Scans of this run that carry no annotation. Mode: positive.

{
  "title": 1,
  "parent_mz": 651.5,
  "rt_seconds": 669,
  "peaks": [[273.7, 724], [288.2, 182], [427.1, 278], [438.3, 439], [440.2, 680], [450.7, 999], [517.8, 94], [538.4, 137], [553.0, 44], [558.4, 149], [564.2, 369], [568.1, 539], [605.1, 87], [607.4, 300], [629.0, 260], [636.3, 100], [641.5, 534]]
}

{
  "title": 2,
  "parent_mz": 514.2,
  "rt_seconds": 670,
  "peaks": [[197.1, 33], [229.0, 999], [240.3, 34], [240.9, 137], [285.8, 120], [308.7, 39], [321.6, 43], [328.0, 90], [413.7, 44], [429.8, 50], [442.6, 96], [477.1, 73], [481.9, 63], [495.2, 60], [508.1, 53], [512.2, 35]]
}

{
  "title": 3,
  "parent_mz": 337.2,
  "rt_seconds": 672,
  "peaks": [[259.2, 151], [266.3, 177], [267.2, 70], [278.9, 106], [286.5, 89], [290.8, 39], [292.3, 122], [295.2, 79], [300.9, 58], [302.4, 133], [306.0, 688], [306.7, 231], [307.7, 40], [314.4, 229], [315.2, 999], [317.7, 41], [319.7, 42], [321.7, 85], [325.5, 60], [328.2, 44], [330.6, 154], [337.3, 37]]
}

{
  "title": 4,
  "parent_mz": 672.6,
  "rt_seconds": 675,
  "peaks": [[394.7, 190], [440.1, 177], [465.1, 94], [475.4, 101], [539.8, 55], [541.2, 48], [552.4, 31], [553.9, 91], [555.8, 105], [562.0, 32], [572.2, 999], [611.2, 447], [629.3, 381], [631.4, 78], [642.3, 74], [647.2, 73], [649.2, 35], [655.1, 374]]
}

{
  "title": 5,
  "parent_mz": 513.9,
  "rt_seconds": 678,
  "peaks": [[228.1, 55], [228.9, 999], [243.0, 40], [257.8, 48], [292.1, 56], [319.9, 75], [340.6, 66], [348.1, 63], [383.1, 43], [385.8, 141], [389.0, 59], [400.6, 39], [404.6, 62], [413.5, 266], [417.2, 104], [426.9, 48], [432.4, 58], [468.4, 57], [483.3, 71], [484.8, 153], [494.9, 66], [500.4, 71]]
}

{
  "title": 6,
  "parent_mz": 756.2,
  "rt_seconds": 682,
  "peaks": [[228.9, 56], [423.1, 34], [439.5, 32], [440.1, 999], [441.0, 226], [510.1, 76], [527.0, 390], [527.9, 36], [553.0, 55], [624.2, 66], [738.2, 146]]
}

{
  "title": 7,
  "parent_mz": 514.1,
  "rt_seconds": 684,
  "peaks": [[183.1, 162], [185.0, 101], [213.2, 125], [229.1, 999], [244.2, 87], [306.2, 57], [313.9, 413], [328.0, 134], [370.7, 52], [383.0, 145], [393.6, 51], [398.7, 266], [406.8, 222], [408.9, 117], [415.9, 96], [437.1, 179], [441.6, 490], [451.0, 192], [495.7, 151]]
}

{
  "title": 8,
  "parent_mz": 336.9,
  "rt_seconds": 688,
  "peaks": [[142.0, 51], [263.6, 144], [266.8, 191], [278.6, 189], [284.0, 121], [286.0, 89], [287.2, 46], [288.5, 83], [291.7, 50], [302.0, 112], [306.4, 999], [307.7, 143], [314.5, 505], [315.2, 766], [317.5, 92], [318.8, 82], [320.9, 63], [322.3, 200], [324.1, 53], [325.1, 101], [328.1, 74], [330.5, 254]]
}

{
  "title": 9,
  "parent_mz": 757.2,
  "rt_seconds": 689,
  "peaks": [[229.0, 71], [440.1, 635], [441.1, 999], [442.1, 65], [510.1, 50], [511.0, 45], [527.1, 125], [528.1, 194], [529.1, 38], [554.1, 55], [589.1, 31], [608.1, 34], [720.3, 58], [738.2, 137], [739.3, 92]]
}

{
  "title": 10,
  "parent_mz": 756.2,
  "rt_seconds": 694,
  "peaks": [[228.9, 43], [440.0, 999], [441.1, 147], [510.0, 91], [527.0, 221], [528.1, 47], [553.3, 35], [589.2, 31], [624.1, 37], [720.3, 36], [737.0, 46], [738.1, 68]]
}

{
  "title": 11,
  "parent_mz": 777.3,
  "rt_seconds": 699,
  "peaks": [[365.2, 37], [462.2, 168], [548.9, 32], [575.3, 999], [576.3, 36], [618.8, 44], [664.2, 190]]
}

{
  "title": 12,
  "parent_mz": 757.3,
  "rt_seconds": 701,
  "peaks": [[228.9, 47], [440.1, 542], [441.1, 999], [442.0, 50], [511.1, 59], [527.1, 75], [528.1, 183], [529.1, 64], [554.1, 103], [625.1, 81], [720.9, 78], [738.2, 73], [739.2, 124]]
}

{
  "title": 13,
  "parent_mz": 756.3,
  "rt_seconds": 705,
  "peaks": [[423.1, 32], [440.1, 999], [441.1, 119], [510.0, 67], [527.1, 249], [553.2, 71], [624.2, 33], [737.1, 66], [738.3, 70]]
}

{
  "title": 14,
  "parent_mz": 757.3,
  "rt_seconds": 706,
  "peaks": [[228.9, 37], [414.9, 34], [423.6, 34], [439.5, 54], [440.1, 852], [441.0, 999], [442.1, 173], [465.5, 54], [510.0, 123], [527.1, 108], [527.9, 112], [529.0, 51], [554.2, 41], [555.1, 35], [589.1, 36], [608.2, 45], [625.3, 57], [686.4, 42], [693.1, 38], [721.1, 95], [738.2, 50], [739.2, 192]]
}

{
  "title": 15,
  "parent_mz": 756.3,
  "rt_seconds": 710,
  "peaks": [[229.1, 62], [325.9, 31], [440.0, 999], [441.1, 127], [509.9, 76], [527.0, 237], [624.0, 35], [720.3, 35], [737.1, 65], [738.1, 82]]
}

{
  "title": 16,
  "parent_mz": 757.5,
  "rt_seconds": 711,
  "peaks": [[229.0, 80], [396.7, 61], [440.0, 693], [441.1, 999], [442.2, 260], [490.0, 69], [500.0, 71], [510.1, 88], [511.0, 210], [512.1, 108], [527.0, 112], [528.1, 156], [529.0, 63], [554.0, 66], [555.1, 63], [608.8, 57], [623.9, 57], [682.2, 58], [720.9, 96], [725.5, 72], [738.1, 199], [739.5, 88]]
}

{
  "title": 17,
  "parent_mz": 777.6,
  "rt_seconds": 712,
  "peaks": [[462.2, 184], [549.0, 68], [567.1, 37], [575.2, 999], [576.3, 241], [664.1, 114], [665.3, 63], [729.2, 53], [731.3, 55], [747.4, 43], [777.4, 38]]
}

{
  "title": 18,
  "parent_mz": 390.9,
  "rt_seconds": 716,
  "peaks": [[112.9, 61], [149.0, 986], [163.0, 47], [166.8, 513], [181.0, 91], [194.9, 41], [202.6, 37], [259.7, 84], [260.5, 311], [277.6, 40], [278.8, 999], [302.9, 129], [314.6, 57], [317.6, 114], [342.2, 169], [344.3, 40], [355.7, 40], [360.9, 43], [367.1, 189], [372.6, 39], [373.3, 79], [384.3, 236]]
}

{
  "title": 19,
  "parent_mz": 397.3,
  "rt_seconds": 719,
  "peaks": [[255.9, 67], [268.3, 120], [297.1, 159], [310.2, 56], [331.4, 33], [340.7, 999], [341.8, 57], [350.9, 51], [353.4, 67], [373.0, 52], [381.9, 158], [394.6, 112]]
}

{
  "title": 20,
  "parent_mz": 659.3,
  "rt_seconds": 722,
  "peaks": [[226.9, 231], [228.9, 55], [244.7, 31], [246.6, 33], [316.1, 110], [343.4, 46], [344.0, 999], [374.0, 75], [391.8, 57], [425.2, 47], [491.1, 807], [542.2, 182], [557.2, 43], [588.1, 90], [613.2, 52], [640.3, 34], [641.1, 76]]
}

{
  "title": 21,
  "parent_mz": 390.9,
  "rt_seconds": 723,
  "peaks": [[121.2, 73], [149.0, 914], [166.8, 442], [260.2, 84], [278.7, 999], [345.7, 56], [348.1, 41], [362.9, 40], [372.8, 88], [382.2, 79], [387.5, 38]]
}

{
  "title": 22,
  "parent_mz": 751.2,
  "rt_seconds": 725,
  "peaks": [[247.4, 161], [254.9, 100], [260.7, 225], [317.1, 188], [326.0, 907], [418.3, 249], [461.1, 247], [489.1, 999], [509.9, 85], [524.2, 78], [528.0, 133], [588.3, 86], [602.1, 39], [609.9, 359], [616.9, 124], [634.4, 122], [637.6, 439], [644.6, 71], [698.5, 194], [702.6, 312], [705.4, 70], [732.3, 260]]
}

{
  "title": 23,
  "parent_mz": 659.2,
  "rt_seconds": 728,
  "peaks": [[198.9, 38], [226.9, 227], [228.9, 61], [244.8, 51], [315.9, 96], [344.0, 999], [374.0, 90], [491.1, 919], [542.1, 160], [588.0, 47], [613.2, 39], [641.1, 85]]
}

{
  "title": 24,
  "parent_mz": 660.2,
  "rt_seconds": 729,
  "peaks": [[199.1, 31], [226.9, 229], [228.9, 73], [244.8, 39], [316.1, 115], [344.0, 999], [345.0, 117], [374.0, 90], [413.0, 50], [491.1, 887], [492.1, 139], [542.2, 163], [543.2, 33], [588.1, 66], [641.1, 106]]
}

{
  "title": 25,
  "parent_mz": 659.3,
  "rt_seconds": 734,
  "peaks": [[198.9, 37], [226.9, 190], [228.9, 40], [244.9, 36], [246.9, 33], [298.0, 34], [316.0, 80], [344.0, 999], [374.0, 59], [412.8, 44], [470.9, 33], [473.0, 46], [491.1, 954], [523.9, 45], [542.2, 191], [588.2, 59], [641.2, 64]]
}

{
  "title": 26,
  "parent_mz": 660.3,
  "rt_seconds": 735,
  "peaks": [[226.8, 235], [229.0, 45], [244.9, 39], [316.1, 91], [344.0, 999], [345.0, 187], [374.0, 72], [491.1, 824], [492.1, 163], [542.1, 133], [543.1, 34], [588.1, 56], [613.3, 42], [623.2, 33], [641.2, 104], [642.3, 41]]
}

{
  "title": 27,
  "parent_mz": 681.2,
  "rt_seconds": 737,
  "peaks": [[564.1, 172], [582.3, 999], [591.0, 31], [595.8, 39], [663.1, 101], [681.6, 56]]
}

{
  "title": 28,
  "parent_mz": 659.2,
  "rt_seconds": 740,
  "peaks": [[226.9, 165], [228.9, 55], [244.8, 63], [247.0, 34], [298.0, 60], [316.1, 95], [344.0, 999], [374.0, 98], [413.0, 34], [491.1, 986], [542.1, 141], [560.0, 35], [588.1, 83], [641.0, 119]]
}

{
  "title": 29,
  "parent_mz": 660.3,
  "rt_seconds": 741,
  "peaks": [[199.0, 40], [226.9, 218], [228.9, 80], [244.9, 44], [246.9, 46], [316.0, 90], [326.0, 39], [344.0, 999], [345.1, 107], [373.9, 88], [375.0, 56], [491.1, 877], [492.1, 208], [542.1, 167], [543.0, 43], [588.2, 42], [641.1, 75], [642.3, 43]]
}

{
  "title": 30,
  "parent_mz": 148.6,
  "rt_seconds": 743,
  "peaks": [[116.0, 143], [116.6, 999], [130.7, 144], [133.1, 51], [134.5, 819], [148.6, 105]]
}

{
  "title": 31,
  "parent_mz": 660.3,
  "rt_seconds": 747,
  "peaks": [[198.8, 35], [226.9, 203], [228.1, 32], [229.1, 56], [244.9, 53], [246.8, 35], [316.0, 139], [344.0, 999], [345.0, 190], [374.0, 75], [491.1, 955], [492.1, 239], [524.0, 31], [525.8, 43], [542.1, 99], [543.1, 75], [588.2, 42], [613.0, 46], [641.2, 100]]
}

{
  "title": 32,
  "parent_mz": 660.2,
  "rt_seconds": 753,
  "peaks": [[227.0, 288], [228.9, 45], [244.8, 52], [316.0, 124], [344.0, 996], [344.9, 127], [373.9, 57], [374.9, 35], [490.5, 61], [491.1, 999], [492.1, 232], [542.0, 233], [542.9, 60], [560.0, 50], [588.1, 85], [641.0, 93]]
}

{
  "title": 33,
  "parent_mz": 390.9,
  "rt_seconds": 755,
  "peaks": [[112.7, 36], [149.1, 999], [163.0, 104], [166.8, 570], [204.9, 30], [251.1, 91], [260.5, 225], [278.8, 714], [300.3, 48], [315.5, 79], [355.0, 36], [360.1, 58], [362.8, 54]]
}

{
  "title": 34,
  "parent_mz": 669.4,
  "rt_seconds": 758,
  "peaks": [[228.8, 73], [262.8, 75], [358.9, 30], [384.0, 82], [439.9, 430], [441.0, 999], [461.1, 44], [494.2, 53], [499.4, 132], [581.0, 92], [623.9, 159], [625.2, 52], [638.1, 80], [651.0, 197]]
}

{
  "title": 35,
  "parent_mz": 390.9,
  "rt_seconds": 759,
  "peaks": [[112.6, 65], [149.0, 999], [150.2, 52], [165.6, 33], [166.7, 558], [180.6, 32], [253.3, 32], [259.9, 59], [260.6, 81], [278.7, 521], [282.3, 67], [349.2, 38], [354.7, 141], [359.9, 38], [367.1, 94], [372.1, 32], [376.8, 77], [380.5, 53]]
}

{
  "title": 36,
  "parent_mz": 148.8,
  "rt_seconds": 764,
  "peaks": [[72.8, 53], [84.7, 84], [104.9, 62], [114.8, 52], [116.7, 999], [132.2, 44], [134.4, 351]]
}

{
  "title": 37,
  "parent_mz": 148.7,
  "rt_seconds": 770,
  "peaks": [[72.8, 60], [105.0, 470], [116.0, 39], [116.6, 999], [120.9, 106], [130.1, 72], [130.9, 67], [133.3, 59], [134.6, 870], [148.5, 147]]
}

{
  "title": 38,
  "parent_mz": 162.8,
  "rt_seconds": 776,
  "peaks": [[88.9, 493], [100.7, 61], [104.9, 796], [106.9, 480], [124.7, 180], [130.5, 411], [133.6, 406], [135.2, 90], [148.8, 999], [162.8, 59]]
}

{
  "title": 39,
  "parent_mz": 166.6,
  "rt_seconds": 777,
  "peaks": [[73.7, 36], [104.8, 425], [120.0, 151], [132.9, 42], [134.7, 501], [148.2, 240], [149.0, 118], [151.3, 76], [152.5, 999]]
}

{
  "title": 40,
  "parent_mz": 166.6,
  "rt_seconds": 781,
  "peaks": [[81.0, 53], [104.8, 290], [120.4, 92], [130.7, 37], [134.0, 251], [134.8, 389], [137.7, 37], [145.7, 64], [148.7, 328], [150.5, 54], [152.5, 999], [162.7, 35], [164.6, 60], [166.6, 628]]
}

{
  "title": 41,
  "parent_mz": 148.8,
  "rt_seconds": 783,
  "peaks": [[105.0, 121], [116.7, 999], [121.1, 40], [130.7, 72], [133.7, 50], [134.6, 232], [148.6, 108]]
}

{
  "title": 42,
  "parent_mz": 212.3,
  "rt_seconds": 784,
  "peaks": [[122.7, 155], [149.9, 437], [166.5, 94], [177.0, 160], [184.7, 101], [194.7, 999], [198.5, 60], [208.6, 64]]
}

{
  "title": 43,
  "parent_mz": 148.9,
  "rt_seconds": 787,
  "peaks": [[102.6, 107], [105.0, 66], [106.0, 77], [115.8, 37], [116.7, 999], [130.8, 153], [134.6, 663], [138.7, 76], [148.9, 92]]
}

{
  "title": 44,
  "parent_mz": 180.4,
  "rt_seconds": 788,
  "peaks": [[104.9, 135], [122.7, 83], [135.0, 84], [145.1, 54], [148.4, 120], [149.0, 78], [152.3, 111], [161.9, 82], [162.8, 999], [165.4, 59]]
}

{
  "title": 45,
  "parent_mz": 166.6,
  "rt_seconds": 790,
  "peaks": [[104.9, 79], [107.0, 41], [108.9, 32], [120.2, 109], [134.5, 456], [138.7, 131], [148.5, 215], [150.0, 46], [151.5, 38], [152.6, 999], [166.7, 117]]
}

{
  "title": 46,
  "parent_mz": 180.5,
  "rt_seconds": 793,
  "peaks": [[110.6, 44], [121.4, 96], [122.9, 36], [134.9, 167], [136.6, 39], [148.5, 75], [151.8, 76], [162.8, 999], [163.9, 94], [165.9, 71], [166.6, 127], [180.4, 33]]
}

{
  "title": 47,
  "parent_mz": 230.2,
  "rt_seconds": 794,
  "peaks": [[84.7, 249], [117.0, 60], [176.6, 50], [190.8, 80], [195.0, 70], [212.8, 999], [228.7, 77]]
}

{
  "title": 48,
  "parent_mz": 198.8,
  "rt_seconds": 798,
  "peaks": [[85.6, 115], [99.4, 39], [109.0, 248], [142.7, 97], [151.9, 38], [163.0, 235], [165.6, 60], [166.6, 999], [170.0, 130], [180.7, 276], [183.5, 132], [184.6, 67], [198.8, 83]]
}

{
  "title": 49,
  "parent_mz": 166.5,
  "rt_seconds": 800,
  "peaks": [[97.0, 40], [105.0, 78], [108.9, 37], [120.2, 182], [124.9, 87], [134.8, 637], [145.2, 39], [148.2, 124], [148.9, 62], [151.4, 86], [152.6, 999]]
}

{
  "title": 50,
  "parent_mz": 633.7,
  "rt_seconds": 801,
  "peaks": [[203.1, 169], [293.9, 126], [357.9, 148], [360.9, 223], [391.5, 45], [398.9, 284], [402.9, 82], [404.7, 189], [408.7, 178], [423.2, 128], [437.2, 217], [487.0, 102], [501.5, 279], [502.3, 131], [503.2, 151], [517.8, 279], [520.1, 999], [521.3, 492], [526.8, 99], [564.7, 118], [615.1, 182], [616.3, 66]]
}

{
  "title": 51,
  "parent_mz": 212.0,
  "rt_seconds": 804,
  "peaks": [[96.3, 96], [120.8, 37], [148.9, 999], [149.9, 91], [168.8, 182], [176.9, 216], [182.9, 50], [193.0, 70], [194.9, 228]]
}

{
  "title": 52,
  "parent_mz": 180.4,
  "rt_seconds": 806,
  "peaks": [[94.9, 167], [105.0, 148], [106.0, 62], [123.1, 109], [138.2, 128], [139.0, 216], [152.8, 44], [162.9, 999], [166.3, 159], [180.1, 230]]
}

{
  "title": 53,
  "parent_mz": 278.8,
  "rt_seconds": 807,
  "peaks": [[76.9, 33], [131.1, 63], [149.0, 432], [152.1, 48], [166.8, 90], [204.6, 999], [206.3, 42], [224.3, 58], [236.1, 61], [242.7, 60], [246.9, 36], [250.6, 273], [260.0, 40], [260.9, 169]]
}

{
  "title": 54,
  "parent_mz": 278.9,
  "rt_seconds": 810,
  "peaks": [[122.6, 30], [149.0, 225], [149.6, 81], [166.8, 98], [204.1, 237], [204.8, 999], [233.2, 42], [255.5, 42], [263.9, 35], [264.8, 71], [266.4, 36], [278.7, 126]]
}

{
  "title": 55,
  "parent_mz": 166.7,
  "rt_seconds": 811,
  "peaks": [[104.9, 239], [120.0, 179], [126.6, 62], [134.8, 491], [148.8, 281], [152.6, 999], [166.5, 324]]
}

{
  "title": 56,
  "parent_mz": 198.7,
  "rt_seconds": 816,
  "peaks": [[100.5, 63], [117.7, 67], [123.3, 61], [134.8, 75], [145.8, 183], [152.3, 94], [163.1, 52], [163.8, 49], [166.6, 999], [167.7, 76], [169.9, 61], [179.5, 199], [181.0, 372], [183.4, 45], [184.1, 157], [198.5, 52]]
}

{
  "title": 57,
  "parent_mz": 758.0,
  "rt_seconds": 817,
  "peaks": [[266.3, 73], [298.5, 160], [343.9, 377], [358.4, 283], [367.0, 50], [415.0, 30], [509.0, 193], [520.2, 134], [553.2, 92], [570.1, 71], [585.2, 30], [588.2, 999], [640.1, 117], [668.4, 144], [675.4, 124], [722.8, 115], [739.3, 69], [740.0, 33]]
}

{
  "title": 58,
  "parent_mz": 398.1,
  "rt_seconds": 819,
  "peaks": [[129.9, 75], [183.0, 69], [223.1, 89], [226.8, 102], [228.8, 195], [255.0, 101], [262.9, 140], [282.9, 999], [316.4, 62], [332.6, 127], [339.9, 336], [357.5, 622], [377.1, 92], [380.8, 81], [384.3, 50], [389.9, 34], [393.4, 95]]
}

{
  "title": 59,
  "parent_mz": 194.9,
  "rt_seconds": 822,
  "peaks": [[88.3, 207], [94.9, 67], [120.4, 108], [124.0, 212], [132.9, 117], [134.9, 234], [135.9, 108], [137.9, 271], [148.7, 249], [151.0, 126], [152.6, 107], [162.9, 999], [165.8, 115], [166.7, 107], [177.0, 59], [177.9, 79], [179.6, 341], [180.6, 589], [191.7, 66], [193.1, 80]]
}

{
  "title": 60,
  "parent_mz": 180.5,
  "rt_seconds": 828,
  "peaks": [[104.8, 343], [149.1, 90], [157.9, 206], [162.7, 999], [166.5, 60]]
}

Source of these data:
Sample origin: Pseudomonas aeruginosa
Mass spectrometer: LCQ Advantage
Strain: PA14
Treatment: taurolithocholic acid (TLCA)
Dataset: Biofilm inhibitor taurolithocholic acid alters colony morphology, specialized metabolism, and virulence of Pseudomonas aeruginosa
Accession: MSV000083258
